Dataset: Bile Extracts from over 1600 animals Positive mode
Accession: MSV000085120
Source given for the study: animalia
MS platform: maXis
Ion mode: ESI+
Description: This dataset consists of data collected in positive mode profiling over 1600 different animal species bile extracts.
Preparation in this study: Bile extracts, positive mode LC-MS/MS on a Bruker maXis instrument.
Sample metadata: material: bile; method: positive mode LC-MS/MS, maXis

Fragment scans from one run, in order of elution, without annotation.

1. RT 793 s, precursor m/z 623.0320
mz                  Relative intensity
287.949             5.6
289.941             5.8
291.936             5.3
331.955             13.5
351.961             10.3
353.956             6.8
373.965             5.4
393.971             23.4
413.975             13.0
415.974             16.6
455.987             22.5
457.983             7.3
475.994             25.4
477.989             37.6
540.006             100.0
541.008             9.6
558.016             35.7
623.033             91.5

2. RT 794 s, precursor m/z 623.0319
mz                  Relative intensity
289.937             6.5
292.920             4.7
331.954             12.2
351.961             9.2
353.951             4.7
393.971             26.1
395.966             4.7
413.976             16.0
415.970             13.9
455.989             22.4
457.981             8.0
475.993             25.7
477.989             42.7
478.987             6.5
540.007             100.0
541.005             12.1
558.017             37.0
623.032             93.2

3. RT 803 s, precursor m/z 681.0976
mz                  Relative intensity
399.830             5.5
436.872             6.9
540.018             7.3
622.031             100.0
623.025             10.2
623.046             13.8

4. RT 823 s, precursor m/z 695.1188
mz                  Relative intensity
540.018             5.1
621.856             4.6
621.922             10.6
622.030             100.0
623.018             22.5
637.927             4.6

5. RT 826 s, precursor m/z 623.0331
mz                  Relative intensity
125.992             5.6
287.950             5.6
289.943             6.4
291.939             5.6
331.954             12.0
351.963             8.6
353.953             6.0
393.970             25.9
413.977             15.5
415.972             15.7
455.988             21.2
475.995             27.0
477.989             39.7
478.988             6.3
540.006             100.0
541.004             11.8
558.016             34.3
623.031             94.4

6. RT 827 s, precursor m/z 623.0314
mz                  Relative intensity
269.935             5.7
287.948             5.7
289.944             8.3
331.953             11.3
351.961             9.6
373.965             6.4
393.970             25.9
395.966             5.1
413.976             16.3
415.970             14.8
455.987             20.1
457.980             6.7
475.994             25.5
477.988             40.1
540.005             100.0
541.008             11.5
558.017             35.1
623.030             96.2

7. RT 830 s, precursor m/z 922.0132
mz                  Relative intensity
535.152             5.0
684.873             4.2
789.968             7.7
922.018             100.0
